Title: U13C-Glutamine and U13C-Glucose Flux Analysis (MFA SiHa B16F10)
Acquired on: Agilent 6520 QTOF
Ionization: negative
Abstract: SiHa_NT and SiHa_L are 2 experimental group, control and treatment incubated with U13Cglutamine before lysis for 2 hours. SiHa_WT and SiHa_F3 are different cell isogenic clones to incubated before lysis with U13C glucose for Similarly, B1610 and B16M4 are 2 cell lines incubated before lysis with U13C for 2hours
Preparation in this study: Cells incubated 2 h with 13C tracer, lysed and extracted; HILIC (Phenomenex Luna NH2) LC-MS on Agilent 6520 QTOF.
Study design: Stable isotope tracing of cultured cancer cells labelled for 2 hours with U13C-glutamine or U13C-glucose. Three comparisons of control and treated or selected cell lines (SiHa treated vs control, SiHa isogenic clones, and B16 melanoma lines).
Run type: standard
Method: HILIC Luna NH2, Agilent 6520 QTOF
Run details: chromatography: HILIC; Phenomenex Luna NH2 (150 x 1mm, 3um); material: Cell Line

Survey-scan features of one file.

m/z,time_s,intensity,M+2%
289.059,1946,2.2e3,-
338.897,1946,1.8e3,-
193.055,1949,2.3e3,-
249.029,1961,1.8e3,-
417.072,1967,8.3e3,-
435.081,1967,3.9e3,-
326.031,1967,2.4e3,-
247.045,1973,3.4e3,-
956.969,1983,1.8e3,-
194.936,1989,2.0e3,-
249.029,2006,1.8e3,-
289.056,2009,1.9e3,-
288.908,2010,2.0e3,-
247.044,2021,3.3e3,-
177.041,2049,1.9e3,-
194.935,2050,2.2e3,-
233.046,2055,2.1e3,-
392.293,2064,1.8e3,-
